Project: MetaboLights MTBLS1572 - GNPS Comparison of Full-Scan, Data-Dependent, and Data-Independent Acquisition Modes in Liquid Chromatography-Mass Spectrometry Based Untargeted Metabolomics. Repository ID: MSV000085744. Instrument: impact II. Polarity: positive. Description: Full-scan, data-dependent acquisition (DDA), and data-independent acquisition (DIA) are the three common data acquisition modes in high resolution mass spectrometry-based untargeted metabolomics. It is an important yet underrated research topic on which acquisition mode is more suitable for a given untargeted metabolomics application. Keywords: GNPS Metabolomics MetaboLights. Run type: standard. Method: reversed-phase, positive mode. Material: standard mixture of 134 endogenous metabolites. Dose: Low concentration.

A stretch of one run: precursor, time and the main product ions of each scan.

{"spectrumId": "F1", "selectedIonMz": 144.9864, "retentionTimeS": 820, "peaks": {"124.0149": 9999, "106.0043": 3381, "62.9290": 3005, "80.9925": 2903, "99.0033": 2627, "78.9968": 2359, "100.9988": 2204, "122.0193": 2153, "60.9864": 2075, "62.9819": 1553, "121.9666": 1460, "82.9889": 1416, "64.9275": 1380, "97.0073": 1304, "104.0085": 1241, "142.0256": 1161, "90.9878": 1130, "64.9773": 1064, "88.9922": 1008, "123.9647": 619, "120.9898": 572, "92.9833": 504}}

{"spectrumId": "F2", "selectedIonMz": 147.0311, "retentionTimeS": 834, "peaks": {"124.0152": 9999, "80.9927": 3545, "106.0042": 3249, "99.0030": 2563, "62.9287": 2190, "60.9863": 2099, "78.9973": 1849, "100.9994": 1805, "64.9776": 1752, "122.0198": 1516, "62.9822": 1429, "121.9668": 1223, "82.9885": 1220, "64.9278": 1172, "90.9882": 989, "97.0076": 987, "142.0259": 956, "92.9834": 779, "104.0085": 705, "123.9641": 608, "88.9924": 471}}

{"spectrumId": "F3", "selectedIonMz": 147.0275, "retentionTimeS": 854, "peaks": {"124.0151": 9999, "106.0045": 2678, "100.9989": 2539, "99.0034": 2296, "80.9925": 1877, "60.9864": 1684, "78.9976": 1611, "62.9291": 1606, "64.9275": 1345, "62.9820": 1293, "122.0198": 1256, "82.9885": 1130, "64.9778": 1094, "92.9838": 1041, "134.0113": 988, "142.0259": 964, "97.0075": 934, "121.9676": 929, "90.9884": 846, "104.0085": 720, "123.9657": 709, "120.9911": 513}}

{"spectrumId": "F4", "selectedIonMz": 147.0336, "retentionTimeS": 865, "peaks": {"124.0149": 9999, "106.0042": 3086, "99.0034": 2440, "62.9286": 2240, "80.9923": 2236, "78.9967": 2088, "60.9863": 1810, "100.9985": 1733, "62.9821": 1595, "64.9770": 1445, "64.9271": 1443, "97.0080": 1372, "82.9880": 1339, "122.0192": 1316, "123.9640": 1087, "142.0263": 1030, "90.9880": 918, "134.0105": 679, "120.9904": 662, "104.0090": 540, "92.9843": 520, "121.9659": 506}}

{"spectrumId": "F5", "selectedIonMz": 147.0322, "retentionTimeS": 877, "peaks": {"124.0151": 9999, "100.9988": 3401, "106.0047": 3008, "80.9932": 2925, "99.0035": 2578, "62.9288": 2467, "78.9973": 2395, "62.9820": 2138, "64.9272": 1969, "60.9865": 1615, "64.9776": 1372, "97.0073": 1362, "82.9889": 1247, "121.9659": 1142, "123.9647": 1142, "90.9888": 929, "142.0258": 919, "92.9839": 862, "88.9928": 839, "122.0204": 746, "134.0110": 643, "120.9903": 528}}

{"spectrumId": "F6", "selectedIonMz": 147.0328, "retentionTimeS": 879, "peaks": {"124.0149": 9999, "106.0042": 3222, "80.9929": 2888, "99.0030": 2507, "62.9290": 2486, "100.9997": 2444, "60.9867": 2173, "64.9778": 1900, "64.9274": 1793, "78.9971": 1671, "82.9884": 1479, "142.0256": 1448, "62.9819": 1422, "90.9886": 1007, "121.9664": 935, "123.9648": 865, "97.0078": 837, "122.0201": 812, "88.9937": 541}}

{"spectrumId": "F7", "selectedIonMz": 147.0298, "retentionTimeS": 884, "peaks": {"124.0149": 9999, "106.0046": 3193, "80.9927": 3005, "99.0035": 2785, "100.9991": 2597, "78.9970": 1920, "64.9777": 1850, "64.9271": 1799, "62.9286": 1756, "60.9861": 1608, "62.9823": 1605, "142.0250": 1291, "82.9882": 1144, "97.0082": 1000, "121.9661": 983, "90.9881": 918, "122.0189": 820, "123.9638": 711, "104.0078": 639, "92.9832": 596, "88.9933": 488, "120.9898": 485, "118.9955": 463, "134.0100": 453}}

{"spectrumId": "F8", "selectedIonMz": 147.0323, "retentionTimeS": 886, "peaks": {"124.0149": 9999, "80.9927": 3974, "106.0045": 3752, "99.0034": 2834, "100.9991": 2741, "62.9290": 2488, "78.9972": 2451, "60.9864": 2357, "62.9824": 2274, "64.9272": 1955, "64.9777": 1689, "142.0260": 1518, "82.9884": 1393, "90.9876": 1200, "123.9641": 1186, "92.9839": 1106, "97.0075": 1075, "88.9926": 907, "121.9665": 768, "122.0199": 757, "104.0087": 654, "134.0104": 550}}

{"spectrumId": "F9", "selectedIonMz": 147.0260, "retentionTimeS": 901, "peaks": {"124.0150": 9999, "106.0045": 3137, "80.9924": 3100, "62.9290": 2391, "64.9271": 2044, "82.9882": 2038, "100.9986": 1987, "78.9968": 1958, "99.0029": 1920, "60.9867": 1573, "62.9824": 1521, "64.9778": 1422, "121.9670": 1140, "90.9873": 949, "97.0069": 928, "92.9834": 806, "142.0264": 767, "123.9637": 741, "134.0097": 709, "88.9938": 587, "120.9903": 582, "122.0184": 521}}

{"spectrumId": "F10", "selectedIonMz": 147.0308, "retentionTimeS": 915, "peaks": {"124.0150": 9999, "106.0040": 2964, "99.0030": 2629, "100.9988": 2192, "62.9287": 2165, "80.9925": 2081, "64.9275": 1963, "78.9974": 1797, "60.9863": 1466, "62.9820": 1404, "82.9883": 1286, "64.9776": 1203, "121.9659": 1104, "123.9650": 1012, "142.0262": 954, "90.9882": 907, "122.0194": 696, "97.0081": 680, "92.9841": 629, "120.9898": 573, "131.9617": 511, "134.0101": 482, "88.9930": 475, "104.0089": 431}}

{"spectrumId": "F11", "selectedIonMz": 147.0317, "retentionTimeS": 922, "peaks": {"124.0151": 9999, "106.0042": 2939, "62.9290": 2484, "80.9928": 2435, "64.9270": 2068, "99.0034": 1882, "78.9971": 1827, "82.9883": 1684, "100.9994": 1601, "64.9780": 1565, "62.9817": 1451, "60.9864": 1315, "123.9643": 1255, "97.0077": 1174, "142.0266": 875, "122.0193": 815, "134.0108": 764, "90.9881": 681, "92.9837": 662, "121.9661": 648, "88.9921": 499, "120.9889": 485, "104.0086": 463}}

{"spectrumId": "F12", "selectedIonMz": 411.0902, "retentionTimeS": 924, "peaks": {"411.0942": 9999}}

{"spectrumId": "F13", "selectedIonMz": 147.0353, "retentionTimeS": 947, "peaks": {"124.0152": 9999, "106.0048": 2776, "100.9992": 2680, "99.0032": 2301, "60.9865": 2186, "80.9927": 2178, "64.9271": 2048, "62.9290": 2041, "82.9886": 1677, "78.9969": 1466, "62.9819": 1351, "123.9654": 1267, "64.9777": 1250, "121.9662": 1233, "142.0275": 940, "90.9883": 738, "97.0080": 690, "92.9835": 608, "122.0201": 474}}

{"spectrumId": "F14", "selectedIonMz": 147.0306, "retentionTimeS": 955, "peaks": {"124.0149": 9999, "64.9272": 2558, "62.9290": 2452, "106.0044": 2414, "80.9930": 2358, "99.0038": 1822, "60.9865": 1520, "100.9994": 1499, "82.9887": 1477, "78.9971": 1311, "62.9821": 1144, "121.9668": 876, "97.0077": 818, "123.9644": 748, "64.9775": 733, "92.9839": 725, "142.0269": 622, "122.0198": 554, "90.9889": 447, "88.9931": 431}}

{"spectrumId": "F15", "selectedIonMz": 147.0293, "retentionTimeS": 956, "peaks": {"124.0151": 9999, "106.0046": 3376, "62.9292": 2993, "100.9986": 2707, "64.9269": 2531, "80.9927": 2219, "99.0032": 2130, "60.9861": 2049, "62.9820": 1860, "121.9660": 1644, "123.9647": 1527, "78.9969": 1376, "97.0078": 1300, "64.9777": 1233, "82.9886": 1025, "142.0255": 826, "90.9878": 761, "122.0199": 566, "88.9926": 540, "134.0101": 529}}

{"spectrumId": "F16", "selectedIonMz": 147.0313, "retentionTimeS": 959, "peaks": {"124.0150": 9999, "106.0045": 3381, "62.9290": 2448, "80.9924": 2236, "99.0030": 1877, "64.9270": 1736, "100.9986": 1714, "78.9968": 1566, "121.9661": 1489, "60.9864": 1478, "64.9776": 1451, "82.9886": 1413, "62.9820": 1339, "90.9880": 1135, "142.0256": 1135, "123.9645": 1023, "97.0076": 859, "134.0109": 666, "92.9847": 537, "120.9892": 525, "88.9923": 500, "122.0190": 500, "133.9610": 435}}

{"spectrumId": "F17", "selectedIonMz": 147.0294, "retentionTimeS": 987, "peaks": {"124.0150": 9999, "62.9292": 2771, "106.0042": 2663, "64.9274": 2622, "80.9927": 2507, "100.9991": 2095, "99.0030": 2035, "121.9661": 1935, "60.9866": 1750, "78.9973": 1610, "64.9781": 1494, "62.9825": 1266, "123.9649": 1146, "82.9880": 1063, "97.0074": 875, "142.0265": 873, "90.9885": 791, "92.9835": 765, "134.0105": 717, "122.0187": 650, "131.9618": 606, "133.9607": 548}}

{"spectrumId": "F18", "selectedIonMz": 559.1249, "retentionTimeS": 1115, "peaks": {"559.1315": 9999}}

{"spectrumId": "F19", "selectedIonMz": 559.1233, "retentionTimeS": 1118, "peaks": {"559.1310": 9999, "373.0991": 361, "73.0471": 303, "374.1002": 227, "223.0633": 209, "225.0605": 195, "224.0654": 134, "372.1030": 125, "357.0695": 106, "91.0575": 104, "301.0586": 101, "300.0624": 93, "226.0450": 85, "283.0507": 81, "227.0396": 80, "375.0967": 78, "209.0289": 77, "226.0620": 76, "371.1015": 76, "225.0429": 76, "207.0334": 74, "358.0678": 73}}

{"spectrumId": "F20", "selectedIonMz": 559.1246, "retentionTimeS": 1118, "peaks": {"559.1313": 9999, "73.0466": 413, "373.1002": 238, "225.0597": 228, "374.0994": 215, "224.0639": 204, "223.0632": 204, "372.1017": 128, "75.0435": 112, "357.0692": 105, "375.0988": 98, "207.0296": 88, "371.1028": 85, "301.0616": 79, "282.0526": 77, "358.0660": 75, "281.0534": 70, "287.0064": 70, "300.0594": 69, "356.0722": 66, "91.0574": 62, "74.0459": 61, "225.0443": 61, "226.0436": 59, "359.0661": 58, "227.0458": 56, "284.0494": 55, "283.0507": 55}}

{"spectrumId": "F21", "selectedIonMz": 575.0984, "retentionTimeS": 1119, "peaks": {"575.1055": 9999, "575.5089": 466}}

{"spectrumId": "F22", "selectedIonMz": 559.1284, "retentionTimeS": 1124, "peaks": {"559.1332": 9999, "73.0466": 388}}

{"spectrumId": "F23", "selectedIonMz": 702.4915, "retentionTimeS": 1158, "peaks": {"575.5020": 9999, "573.4872": 3093, "576.5057": 2639, "574.4887": 1328, "95.0859": 1113, "371.1017": 754, "223.0636": 650, "263.2367": 558, "577.5124": 552}}

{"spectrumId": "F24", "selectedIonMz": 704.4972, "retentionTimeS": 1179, "peaks": {"575.5020": 9999, "576.5065": 4440, "573.4880": 2717, "574.4920": 1352, "95.0855": 1112, "577.5135": 1103, "57.0697": 637, "109.1006": 620, "169.0253": 524}}

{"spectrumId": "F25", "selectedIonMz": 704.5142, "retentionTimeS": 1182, "peaks": {"575.5042": 9999, "576.5084": 3784, "573.4866": 2636, "574.4900": 1084, "577.5100": 881, "81.0694": 837, "95.0854": 769, "169.0261": 674, "71.0857": 552, "134.9832": 544, "239.2361": 527}}

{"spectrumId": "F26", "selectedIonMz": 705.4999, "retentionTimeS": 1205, "peaks": {"575.5040": 9999, "576.5059": 3462, "134.9819": 1512, "574.4915": 1256, "577.5073": 1177, "573.4865": 859, "95.0864": 804, "597.4858": 653, "263.2378": 621, "57.0696": 454, "81.0695": 424, "169.0274": 407}}

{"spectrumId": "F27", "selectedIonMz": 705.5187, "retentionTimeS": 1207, "peaks": {"575.5035": 9999, "576.5052": 3676, "134.9818": 1295, "574.4900": 1106, "577.5120": 853, "95.0858": 820, "573.4838": 781, "81.0695": 596, "597.4882": 496, "57.0697": 461, "123.1156": 456, "313.2740": 449, "67.0536": 419}}

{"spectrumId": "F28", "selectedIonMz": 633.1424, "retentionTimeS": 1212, "peaks": {"633.1501": 9999, "373.1007": 562, "73.0470": 532, "223.0645": 380, "374.1006": 317, "357.0675": 301, "371.1018": 268, "372.1023": 267, "225.0620": 224, "224.0643": 169, "358.0680": 162, "447.1172": 150, "355.0706": 147, "300.0640": 140, "75.0433": 136, "448.1179": 135, "356.0714": 126, "149.0434": 118, "299.0634": 111, "268.9971": 109, "91.0570": 103, "207.0337": 98, "287.0088": 92, "301.0589": 89, "285.0104": 88, "449.1156": 83, "225.0411": 82, "286.0104": 78, "283.0506": 76, "266.9985": 71, "299.0825": 71, "446.1239": 67, "226.0626": 65, "375.0934": 65}}

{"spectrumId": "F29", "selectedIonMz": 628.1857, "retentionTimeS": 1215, "peaks": {"371.1015": 9999, "223.0640": 6347, "73.0467": 5346, "355.0696": 5312, "372.1019": 3254, "445.1205": 3110, "299.0616": 2198, "281.0516": 1820, "285.0099": 1743, "373.0989": 1682, "266.9991": 1608, "356.0710": 1582, "446.1215": 1321, "225.0429": 1218, "297.0826": 1207, "91.0571": 1191, "224.0644": 1189, "359.0294": 1067, "357.0689": 944, "149.0451": 928, "207.0319": 828, "341.0195": 712, "447.1184": 690, "429.0890": 637, "167.0556": 562, "225.0603": 515, "282.0510": 509, "300.0630": 492, "268.0001": 412, "147.0662": 410}}

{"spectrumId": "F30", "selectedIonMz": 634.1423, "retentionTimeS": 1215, "peaks": {"634.1510": 9999, "73.0470": 507, "373.0993": 427, "374.1010": 319, "358.0708": 273, "357.0695": 267, "223.0659": 192, "225.0601": 188, "449.1146": 179, "91.0582": 157, "375.0967": 153, "356.0714": 151, "224.0648": 146, "359.0645": 145, "372.1015": 142, "75.0436": 133, "448.1199": 121, "226.0644": 116, "287.0031": 109, "301.0613": 102, "282.0508": 96, "74.0468": 92}}
